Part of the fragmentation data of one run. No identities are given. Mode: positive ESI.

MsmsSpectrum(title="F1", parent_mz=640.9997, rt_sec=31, peaks={160.954: 11, 204.973: 12, 276.830: 11, 290.918: 15, 334.105: 13, 365.914: 12, 373.246: 15, 402.064: 24, 411.002: 11, 437.978: 15, 477.884: 14, 559.819: 12, 560.882: 12, 562.011: 14, 601.984: 17, 602.026: 38, 631.017: 12, 641.005: 100})

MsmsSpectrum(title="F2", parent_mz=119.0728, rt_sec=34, peaks={82.981: 96, 96.994: 79, 105.023: 100})

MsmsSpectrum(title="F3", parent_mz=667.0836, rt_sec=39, peaks={147.951: 11, 183.956: 12, 225.029: 8, 245.936: 8, 269.937: 6, 280.989: 6, 295.149: 9, 327.985: 8, 331.953: 13, 333.953: 8, 394.972: 6, 414.919: 7, 442.858: 6, 446.380: 7, 498.011: 10, 558.010: 8, 622.028: 100, 623.031: 18})

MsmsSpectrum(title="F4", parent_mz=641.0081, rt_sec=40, peaks={254.928: 58, 258.932: 57, 292.910: 38, 336.915: 38, 411.887: 40, 412.313: 50, 476.965: 40, 480.994: 38, 482.781: 65, 522.008: 42, 523.936: 53, 555.495: 73, 559.325: 40, 562.009: 77, 586.905: 42, 602.043: 38, 622.020: 80, 641.008: 100})

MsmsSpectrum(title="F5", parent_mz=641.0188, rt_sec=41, peaks={190.975: 17, 229.006: 33, 332.942: 16, 333.953: 16, 360.008: 24, 393.969: 20, 452.190: 19, 525.037: 30, 539.979: 17, 542.010: 23, 543.742: 21, 548.798: 18, 582.017: 31, 589.917: 22, 602.022: 76, 603.040: 19, 637.969: 34, 641.011: 100})

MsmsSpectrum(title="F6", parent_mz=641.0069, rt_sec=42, peaks={191.962: 18, 228.905: 19, 265.005: 22, 265.947: 22, 287.980: 25, 338.003: 34, 371.943: 20, 391.917: 30, 456.004: 26, 537.908: 29, 542.005: 20, 557.979: 39, 602.011: 88, 609.458: 28, 622.061: 32, 622.105: 24, 635.223: 19, 641.009: 100})

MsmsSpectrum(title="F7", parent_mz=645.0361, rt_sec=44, peaks={245.939: 41, 269.938: 74, 291.914: 52, 389.996: 63, 410.867: 54, 433.737: 46, 446.910: 50, 491.778: 57, 498.951: 35, 581.050: 48, 596.037: 41, 602.047: 100, 604.013: 35, 608.141: 72, 641.506: 43})

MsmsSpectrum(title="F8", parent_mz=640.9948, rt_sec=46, peaks={107.085: 30, 215.999: 27, 290.925: 24, 374.034: 30, 393.899: 37, 415.975: 29, 459.984: 24, 466.042: 27, 477.722: 28, 516.743: 24, 542.017: 35, 550.811: 29, 562.021: 33, 582.031: 53, 593.819: 51, 602.021: 100, 632.005: 29, 640.995: 28})

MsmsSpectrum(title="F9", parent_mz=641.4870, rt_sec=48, peaks={185.035: 18, 200.845: 32, 228.915: 28, 246.928: 50, 269.118: 23, 270.868: 30, 371.975: 20, 376.947: 17, 402.822: 19, 421.022: 23, 435.990: 17, 473.993: 20, 500.415: 27, 550.889: 20, 602.020: 100, 603.039: 31, 617.045: 18, 639.968: 28})

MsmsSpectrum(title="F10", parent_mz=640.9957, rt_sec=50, peaks={165.004: 16, 204.982: 16, 215.917: 14, 248.979: 14, 273.940: 22, 279.086: 18, 310.974: 13, 442.679: 21, 482.460: 16, 500.005: 14, 542.000: 15, 595.963: 13, 599.392: 12, 602.021: 100, 603.017: 27, 622.032: 12, 639.112: 16, 641.003: 48})

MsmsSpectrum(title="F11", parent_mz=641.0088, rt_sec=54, peaks={125.993: 36, 185.937: 34, 230.200: 39, 288.985: 38, 289.937: 21, 297.783: 29, 331.126: 32, 336.099: 32, 351.846: 38, 373.974: 27, 455.985: 31, 517.996: 23, 528.723: 29, 540.011: 29, 602.027: 100})

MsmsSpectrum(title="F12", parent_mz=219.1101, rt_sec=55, peaks={132.032: 22, 194.943: 25, 201.167: 20, 217.105: 100})

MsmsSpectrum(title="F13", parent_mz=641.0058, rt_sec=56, peaks={207.022: 9, 222.964: 11, 269.937: 9, 333.953: 9, 357.234: 16, 396.082: 42, 421.825: 12, 442.845: 14, 481.950: 9, 496.291: 11, 518.094: 12, 525.582: 10, 538.003: 11, 543.077: 9, 582.993: 18, 602.017: 43, 622.035: 9, 640.999: 100})

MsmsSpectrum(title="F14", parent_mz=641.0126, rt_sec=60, peaks={143.077: 13, 265.267: 12, 289.994: 13, 322.030: 13, 435.977: 13, 474.028: 12, 521.993: 13, 564.979: 20, 582.006: 13, 586.677: 12, 601.749: 15, 601.922: 17, 601.984: 12, 602.030: 23, 613.026: 15, 620.795: 12, 635.162: 11, 641.006: 100})

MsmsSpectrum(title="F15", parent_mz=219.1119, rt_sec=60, peaks={121.098: 61, 134.104: 41, 139.038: 67, 140.070: 46, 171.017: 83, 191.158: 48, 196.029: 72, 201.100: 57, 212.956: 50, 217.106: 98, 219.110: 100})

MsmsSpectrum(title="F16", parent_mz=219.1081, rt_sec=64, peaks={119.047: 14, 127.003: 17, 136.075: 14, 137.047: 27, 176.934: 9, 211.960: 12, 213.951: 15, 217.105: 100, 219.108: 38})

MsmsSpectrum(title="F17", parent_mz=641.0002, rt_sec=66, peaks={118.073: 12, 247.923: 10, 272.015: 13, 286.967: 14, 296.884: 10, 307.953: 12, 317.952: 10, 331.951: 10, 365.136: 9, 456.775: 10, 477.065: 12, 518.002: 16, 518.982: 10, 540.025: 15, 582.024: 14, 602.023: 29, 603.152: 10, 641.004: 100})

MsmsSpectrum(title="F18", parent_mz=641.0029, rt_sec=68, peaks={193.975: 10, 246.922: 11, 357.248: 17, 413.967: 11, 458.943: 12, 462.950: 11, 484.097: 14, 496.867: 10, 524.726: 12, 542.011: 13, 574.951: 11, 579.972: 16, 602.026: 48, 603.014: 18, 628.426: 12, 630.970: 14, 637.959: 10, 640.999: 100})

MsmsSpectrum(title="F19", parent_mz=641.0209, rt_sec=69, peaks={185.958: 28, 191.961: 29, 213.900: 29, 328.002: 32, 354.849: 32, 425.081: 43, 435.983: 28, 455.991: 29, 465.038: 43, 505.838: 30, 508.810: 46, 510.870: 39, 518.003: 61, 543.003: 32, 595.398: 38, 602.028: 100, 605.378: 33, 618.962: 59})

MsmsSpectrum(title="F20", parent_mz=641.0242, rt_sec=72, peaks={156.993: 36, 247.986: 47, 268.853: 38, 270.921: 40, 289.945: 38, 326.978: 44, 329.969: 47, 412.958: 40, 419.130: 51, 419.975: 47, 426.092: 45, 492.418: 36, 521.995: 71, 583.941: 44, 594.952: 47, 602.022: 100, 603.043: 49, 641.024: 100})

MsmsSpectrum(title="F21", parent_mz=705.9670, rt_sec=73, peaks={248.982: 8, 308.987: 9, 333.952: 8, 352.939: 15, 391.019: 7, 397.055: 13, 435.992: 12, 495.778: 8, 518.001: 12, 519.950: 7, 576.279: 7, 601.994: 8, 622.054: 10, 643.852: 7, 644.012: 100, 674.744: 8, 685.976: 11, 705.977: 71})

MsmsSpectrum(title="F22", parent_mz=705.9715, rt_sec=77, peaks={244.931: 6, 271.931: 7, 310.930: 7, 339.963: 8, 435.685: 8, 458.227: 6, 544.864: 7, 554.874: 7, 602.029: 15, 622.018: 16, 623.043: 9, 636.359: 9, 641.004: 14, 642.455: 8, 644.011: 100, 645.015: 28, 646.011: 9, 705.980: 42})

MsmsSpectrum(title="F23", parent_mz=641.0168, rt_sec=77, peaks={123.990: 12, 229.905: 10, 246.926: 11, 270.012: 14, 331.180: 14, 351.958: 12, 353.985: 12, 367.284: 14, 372.178: 14, 459.733: 11, 477.885: 11, 541.458: 15, 597.947: 14, 602.016: 100, 603.030: 26, 614.674: 14, 638.292: 13, 638.962: 19})

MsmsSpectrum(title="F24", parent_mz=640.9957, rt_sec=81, peaks={80.945: 29, 90.972: 28, 209.971: 35, 223.977: 26, 228.978: 35, 263.145: 25, 331.956: 22, 355.959: 38, 356.968: 21, 359.165: 34, 375.954: 25, 537.933: 37, 582.013: 40, 586.043: 24, 601.982: 30, 602.021: 67, 603.028: 51, 641.005: 100})

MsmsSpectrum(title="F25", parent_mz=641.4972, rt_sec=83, peaks={168.978: 32, 186.962: 21, 225.934: 21, 243.940: 24, 246.990: 39, 257.999: 23, 267.936: 22, 269.896: 31, 294.942: 22, 362.877: 17, 448.933: 18, 498.856: 24, 521.753: 22, 582.019: 19, 599.230: 21, 602.018: 100, 603.031: 19, 641.496: 50})

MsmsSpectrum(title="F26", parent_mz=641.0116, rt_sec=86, peaks={245.931: 16, 246.927: 15, 288.934: 15, 301.015: 26, 331.953: 18, 360.303: 20, 386.756: 18, 402.023: 15, 499.005: 17, 500.837: 18, 518.019: 28, 518.982: 15, 542.021: 18, 556.924: 18, 573.923: 15, 602.021: 88, 612.076: 15, 641.003: 100})

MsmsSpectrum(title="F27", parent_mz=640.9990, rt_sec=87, peaks={142.017: 19, 230.917: 25, 252.010: 19, 331.219: 22, 337.718: 32, 352.031: 25, 371.974: 19, 403.015: 22, 426.869: 24, 485.849: 24, 517.972: 21, 518.017: 19, 540.016: 22, 583.779: 19, 602.011: 84, 619.953: 21, 629.996: 24, 641.006: 100})

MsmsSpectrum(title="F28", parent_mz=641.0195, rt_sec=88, peaks={150.892: 22, 256.899: 12, 322.816: 16, 327.191: 22, 332.938: 12, 357.998: 16, 370.934: 14, 455.982: 18, 477.993: 15, 493.427: 22, 497.116: 16, 509.900: 13, 533.604: 13, 562.005: 12, 579.963: 14, 599.939: 13, 602.029: 100, 603.984: 13})

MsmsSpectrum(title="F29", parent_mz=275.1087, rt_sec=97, peaks={131.068: 5, 190.070: 4, 211.926: 4, 235.768: 7, 235.950: 9, 241.920: 10, 254.062: 5, 259.116: 24, 275.110: 100})

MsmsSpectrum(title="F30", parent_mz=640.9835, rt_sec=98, peaks={190.977: 21, 268.972: 26, 330.948: 49, 332.956: 23, 376.896: 35, 423.256: 29, 517.991: 22, 541.917: 29, 543.007: 27, 544.992: 33, 572.447: 27, 581.976: 27, 583.009: 41, 602.016: 100, 603.033: 27, 605.029: 26, 610.850: 29, 637.974: 24})

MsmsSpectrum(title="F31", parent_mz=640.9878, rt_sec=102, peaks={208.864: 28, 221.068: 42, 242.938: 44, 242.984: 26, 270.009: 37, 307.960: 24, 348.963: 26, 377.189: 31, 391.904: 33, 407.743: 33, 435.995: 33, 503.850: 32, 539.984: 29, 551.045: 26, 562.995: 44, 583.006: 25, 602.020: 100, 622.021: 25})

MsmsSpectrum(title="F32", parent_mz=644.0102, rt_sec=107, peaks={602.025: 3, 641.003: 16, 641.506: 6, 642.007: 1, 644.011: 100})

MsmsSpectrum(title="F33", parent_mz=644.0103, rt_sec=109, peaks={182.972: 4, 245.942: 5, 287.951: 4, 290.987: 4, 310.950: 4, 315.073: 5, 344.784: 6, 381.027: 5, 499.170: 4, 521.990: 4, 539.994: 5, 582.021: 6, 602.030: 29, 602.902: 4, 640.909: 6, 640.998: 14, 642.010: 6, 644.014: 100})

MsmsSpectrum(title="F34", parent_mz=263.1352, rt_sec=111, peaks={135.911: 6, 140.989: 4, 187.075: 4, 214.935: 6, 239.940: 3, 244.932: 3, 253.090: 6, 260.038: 5, 261.129: 100, 263.138: 33})

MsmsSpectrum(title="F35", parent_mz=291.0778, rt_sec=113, peaks={128.002: 7, 151.097: 10, 153.126: 7, 188.917: 10, 195.062: 8, 200.032: 9, 221.053: 10, 289.088: 100})

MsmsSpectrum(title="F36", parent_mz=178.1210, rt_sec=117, peaks={91.055: 12, 113.938: 5, 119.046: 15, 120.055: 6, 148.990: 5, 149.012: 8, 178.120: 100})

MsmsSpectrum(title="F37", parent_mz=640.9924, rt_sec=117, peaks={247.933: 30, 254.108: 17, 267.927: 21, 302.872: 20, 307.061: 19, 328.941: 16, 378.818: 24, 379.071: 18, 455.989: 26, 486.832: 17, 499.781: 21, 522.022: 23, 537.983: 17, 540.003: 30, 594.438: 28, 602.021: 100, 639.119: 22, 640.996: 40})

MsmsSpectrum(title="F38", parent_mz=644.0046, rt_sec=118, peaks={185.091: 6, 243.999: 5, 292.997: 8, 359.008: 6, 423.767: 6, 457.002: 7, 479.991: 6, 543.517: 6, 560.071: 6, 582.019: 8, 585.954: 8, 602.030: 22, 619.991: 7, 630.996: 7, 641.007: 38, 641.502: 9, 642.014: 9, 644.005: 100})

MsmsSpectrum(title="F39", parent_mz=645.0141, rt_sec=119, peaks={201.007: 43, 204.975: 33, 261.106: 41, 287.963: 55, 288.931: 45, 298.088: 35, 455.980: 30, 468.850: 30, 503.008: 51, 518.012: 33, 540.049: 30, 577.702: 32, 602.022: 100, 603.164: 42, 641.509: 54, 641.788: 35, 641.997: 38, 645.010: 94})

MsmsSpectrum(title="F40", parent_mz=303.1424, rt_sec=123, peaks={81.072: 8, 113.130: 8, 135.113: 7, 149.936: 6, 176.978: 8, 262.964: 6, 265.704: 6, 276.905: 6, 285.009: 7, 287.109: 8, 303.139: 100})

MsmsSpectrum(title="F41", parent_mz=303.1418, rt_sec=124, peaks={98.976: 5, 114.980: 7, 133.087: 7, 172.952: 4, 184.869: 7, 196.881: 5, 199.941: 6, 219.087: 4, 226.891: 6, 237.981: 8, 260.952: 8, 279.026: 6, 281.907: 12, 292.920: 8, 301.147: 8, 303.144: 100})

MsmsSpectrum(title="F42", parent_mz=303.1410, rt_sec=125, peaks={136.126: 8, 143.115: 8, 163.150: 7, 184.887: 5, 212.983: 6, 236.873: 5, 237.010: 12, 242.882: 5, 261.275: 10, 273.053: 5, 273.084: 6, 279.028: 7, 297.032: 6, 303.141: 100})

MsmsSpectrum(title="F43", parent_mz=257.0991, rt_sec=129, peaks={140.066: 1, 177.109: 2, 196.088: 2, 212.003: 2, 224.914: 2, 233.029: 2, 239.155: 4, 257.100: 100})

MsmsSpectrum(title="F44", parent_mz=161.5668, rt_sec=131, peaks={78.046: 12, 100.990: 24, 117.039: 13, 118.998: 14, 119.051: 14, 126.040: 17, 127.041: 17, 131.977: 10, 136.050: 12, 137.985: 15, 138.047: 14, 139.052: 100, 139.982: 23, 148.053: 29, 157.019: 10})

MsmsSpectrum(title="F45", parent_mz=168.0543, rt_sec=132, peaks={84.960: 16, 102.970: 3, 113.035: 6, 117.033: 4, 121.015: 3, 124.026: 5, 126.041: 10, 132.027: 4, 134.972: 3, 139.053: 14, 143.999: 16, 148.052: 9, 149.010: 3, 155.043: 12, 158.969: 4, 158.996: 4, 162.009: 4, 168.054: 100})

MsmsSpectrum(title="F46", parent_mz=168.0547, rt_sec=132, peaks={84.959: 10, 114.971: 2, 117.037: 2, 119.001: 2, 121.020: 3, 125.985: 4, 126.001: 4, 126.044: 3, 126.973: 5, 136.051: 7, 138.032: 3, 139.052: 17, 142.037: 3, 146.043: 8, 148.057: 5, 155.046: 2, 162.008: 2, 168.055: 100})

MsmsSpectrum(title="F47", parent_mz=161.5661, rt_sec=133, peaks={100.993: 15, 118.999: 8, 119.957: 5, 125.123: 8, 126.043: 23, 127.053: 10, 139.027: 10, 139.051: 100, 141.051: 8, 143.009: 18, 144.022: 8, 145.018: 22, 148.056: 48, 149.022: 5})

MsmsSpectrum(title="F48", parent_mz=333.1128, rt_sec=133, peaks={85.065: 2, 163.028: 2, 177.041: 1, 189.037: 1, 221.165: 2, 226.129: 2, 228.918: 1, 233.069: 4, 241.953: 2, 254.921: 1, 265.070: 2, 273.031: 1, 275.110: 10, 276.117: 5, 277.097: 2, 278.098: 1, 311.071: 1, 333.115: 100})

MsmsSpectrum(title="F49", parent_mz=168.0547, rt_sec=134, peaks={82.048: 5, 84.958: 21, 102.972: 6, 104.031: 7, 113.034: 8, 117.039: 6, 131.971: 3, 139.052: 18, 144.965: 5, 148.058: 25, 149.062: 7, 151.095: 6, 153.081: 4, 158.024: 5, 164.015: 6, 168.056: 100})

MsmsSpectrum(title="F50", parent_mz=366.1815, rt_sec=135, peaks={89.057: 6, 102.023: 10, 167.938: 10, 180.929: 5, 212.101: 9, 214.093: 6, 251.077: 5, 301.134: 12, 310.890: 5, 321.122: 13, 329.907: 6, 337.167: 10, 341.739: 8, 342.038: 6, 344.924: 14, 347.171: 100, 348.172: 29, 366.182: 47})

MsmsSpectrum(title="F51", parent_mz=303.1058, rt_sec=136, peaks={119.001: 5, 137.056: 4, 138.984: 5, 155.982: 6, 175.131: 6, 178.935: 3, 182.995: 4, 188.916: 5, 223.169: 4, 228.918: 4, 233.964: 5, 260.078: 3, 301.216: 4, 303.103: 100})

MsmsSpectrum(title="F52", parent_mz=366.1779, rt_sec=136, peaks={131.081: 5, 150.024: 5, 212.249: 8, 218.125: 10, 220.020: 6, 250.910: 4, 279.064: 4, 305.234: 4, 315.879: 5, 322.859: 5, 339.211: 7, 340.409: 8, 341.233: 5, 346.058: 8, 347.168: 100, 348.167: 10, 364.270: 7, 366.180: 23})

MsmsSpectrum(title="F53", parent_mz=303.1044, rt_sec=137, peaks={84.961: 4, 144.101: 7, 183.013: 6, 200.096: 5, 200.990: 5, 205.027: 4, 217.103: 3, 231.086: 10, 237.851: 5, 249.148: 3, 253.874: 4, 259.076: 5, 266.946: 4, 278.946: 5, 281.035: 4, 281.999: 5, 299.042: 5, 303.104: 100})

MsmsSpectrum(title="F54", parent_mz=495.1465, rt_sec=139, peaks={100.107: 8, 101.058: 6, 142.939: 6, 165.089: 7, 168.990: 7, 172.088: 5, 191.130: 7, 237.060: 6, 252.912: 5, 263.015: 6, 325.127: 5, 353.146: 6, 376.208: 10, 420.320: 8, 459.883: 6, 482.313: 8, 493.169: 13, 495.147: 100})

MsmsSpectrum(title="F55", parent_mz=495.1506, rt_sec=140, peaks={142.941: 14, 151.029: 5, 151.151: 6, 156.884: 6, 177.112: 8, 231.082: 7, 275.123: 6, 287.156: 10, 290.971: 6, 342.008: 10, 345.121: 9, 381.035: 7, 390.036: 7, 391.200: 6, 391.976: 6, 437.011: 6, 493.185: 9, 495.148: 100})

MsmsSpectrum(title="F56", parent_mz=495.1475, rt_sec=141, peaks={121.038: 5, 124.999: 11, 168.052: 6, 173.124: 6, 175.105: 6, 243.122: 5, 251.063: 5, 280.902: 5, 299.086: 5, 313.022: 6, 317.064: 7, 331.172: 4, 375.194: 5, 419.216: 4, 433.092: 5, 436.977: 4, 449.103: 5, 495.149: 100})

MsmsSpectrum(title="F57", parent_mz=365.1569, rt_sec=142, peaks={305.158: 2, 319.138: 3, 363.163: 100, 365.156: 65})

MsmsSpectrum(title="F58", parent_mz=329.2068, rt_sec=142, peaks={87.043: 2, 89.060: 93, 90.063: 5, 107.069: 4, 133.086: 100, 134.089: 7, 177.111: 37, 178.116: 5, 195.121: 2, 221.138: 9, 239.149: 6, 283.177: 8, 327.201: 75, 329.204: 3})

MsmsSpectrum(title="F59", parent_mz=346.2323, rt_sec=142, peaks={89.060: 41, 90.064: 3, 133.086: 47, 134.088: 4, 177.112: 20, 178.113: 3, 183.077: 3, 221.138: 7, 239.149: 4, 283.176: 5, 327.201: 100, 328.205: 30, 329.209: 4, 344.227: 5})

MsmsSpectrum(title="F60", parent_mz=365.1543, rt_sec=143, peaks={305.157: 10, 363.162: 100, 365.157: 33})

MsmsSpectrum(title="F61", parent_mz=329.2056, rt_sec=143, peaks={87.044: 4, 89.060: 100, 90.064: 4, 107.069: 3, 133.086: 98, 134.089: 9, 135.099: 2, 177.112: 37, 178.117: 5, 195.123: 3, 221.138: 7, 239.147: 7, 283.175: 7, 327.201: 87})

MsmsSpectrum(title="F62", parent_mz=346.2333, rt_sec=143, peaks={89.060: 46, 90.063: 3, 133.086: 54, 134.087: 3, 177.112: 19, 178.117: 2, 183.079: 2, 195.121: 2, 221.138: 5, 239.147: 3, 283.178: 4, 327.201: 100, 328.206: 32, 329.205: 6, 344.226: 6})

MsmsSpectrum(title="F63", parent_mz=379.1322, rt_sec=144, peaks={116.973: 4, 137.034: 4, 191.003: 5, 195.057: 7, 207.051: 7, 231.053: 5, 233.068: 5, 243.215: 4, 249.049: 5, 251.079: 4, 252.963: 4, 265.098: 8, 293.063: 7, 313.838: 4, 319.137: 22, 320.139: 10, 377.140: 100, 379.133: 80})

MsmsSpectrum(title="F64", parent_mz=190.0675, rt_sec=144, peaks={111.044: 3, 126.964: 4, 128.048: 4, 129.071: 3, 135.050: 5, 139.052: 13, 146.057: 4, 147.041: 4, 148.053: 8, 160.990: 2, 161.065: 29, 163.025: 3, 163.059: 3, 166.023: 4, 167.973: 5, 181.040: 4, 190.067: 100})

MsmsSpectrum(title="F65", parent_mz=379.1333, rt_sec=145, peaks={177.042: 4, 195.027: 2, 221.074: 3, 242.768: 3, 277.093: 4, 319.137: 25, 320.137: 3, 323.229: 3, 335.111: 3, 354.134: 2, 377.143: 100, 379.133: 42})

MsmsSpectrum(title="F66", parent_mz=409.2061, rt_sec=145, peaks={233.065: 2, 235.095: 2, 246.975: 4, 274.995: 3, 320.969: 2, 345.182: 2, 347.151: 2, 357.234: 3, 359.092: 2, 360.912: 2, 365.149: 4, 391.115: 2, 391.193: 41, 392.197: 5, 393.204: 3, 407.169: 12, 407.254: 2, 409.203: 100})

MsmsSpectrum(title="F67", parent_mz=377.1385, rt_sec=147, peaks={128.000: 4, 192.978: 4, 198.959: 5, 221.074: 4, 223.945: 6, 245.941: 3, 254.120: 4, 273.053: 4, 297.993: 3, 307.854: 4, 319.133: 14, 320.136: 5, 324.949: 3, 352.948: 4, 365.404: 4, 366.912: 3, 373.351: 3, 377.141: 100})

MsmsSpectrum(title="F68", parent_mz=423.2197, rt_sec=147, peaks={139.035: 9, 161.981: 9, 191.953: 8, 227.201: 8, 265.082: 7, 311.811: 10, 337.241: 8, 341.102: 8, 364.187: 7, 405.170: 17, 406.176: 8, 415.868: 9, 420.201: 10, 420.259: 8, 421.078: 10, 421.181: 7, 421.220: 9, 423.224: 100})

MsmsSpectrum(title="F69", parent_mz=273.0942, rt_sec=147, peaks={123.115: 6, 140.140: 10, 140.919: 11, 167.032: 6, 206.933: 11, 207.052: 11, 239.021: 7, 251.050: 9, 255.113: 12, 273.092: 100})

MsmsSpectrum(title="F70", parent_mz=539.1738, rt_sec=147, peaks={83.048: 4, 103.036: 5, 124.999: 8, 253.115: 6, 260.124: 3, 326.116: 3, 331.215: 3, 333.221: 4, 372.165: 4, 377.051: 3, 419.225: 23, 437.231: 3, 439.237: 4, 461.144: 4, 523.833: 4, 537.151: 5, 537.191: 4, 539.175: 100})

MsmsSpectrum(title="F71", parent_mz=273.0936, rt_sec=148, peaks={84.959: 8, 97.063: 4, 98.987: 9, 135.082: 7, 140.140: 7, 212.952: 8, 223.037: 7, 255.168: 5, 270.882: 6, 273.096: 100})

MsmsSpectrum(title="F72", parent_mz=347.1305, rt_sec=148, peaks={135.092: 7, 181.086: 6, 184.954: 5, 226.063: 7, 227.969: 8, 269.323: 5, 299.079: 7, 303.117: 8, 304.186: 4, 308.950: 5, 316.905: 6, 335.206: 8, 345.157: 11, 345.221: 5, 347.129: 100})

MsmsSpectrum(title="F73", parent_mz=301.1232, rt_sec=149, peaks={79.057: 10, 84.077: 8, 117.090: 7, 133.078: 5, 152.043: 8, 156.982: 8, 170.061: 9, 173.124: 8, 188.972: 7, 199.166: 6, 228.181: 6, 243.077: 6, 244.121: 4, 256.081: 9, 274.894: 6, 274.925: 7, 299.180: 6, 301.124: 100})

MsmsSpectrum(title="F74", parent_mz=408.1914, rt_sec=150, peaks={87.047: 3, 143.083: 2, 218.769: 2, 238.921: 2, 288.918: 2, 319.139: 3, 331.172: 5, 350.693: 3, 363.164: 13, 364.164: 5, 387.254: 2, 404.025: 2, 408.191: 100})

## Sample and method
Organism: Homo sapiens
MS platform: maXis impact HD
Material: stool (fecal swab)
Method: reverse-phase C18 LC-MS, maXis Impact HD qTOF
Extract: 90% ethanol-water
Project: American Gut Phase 1 - Metabolomics
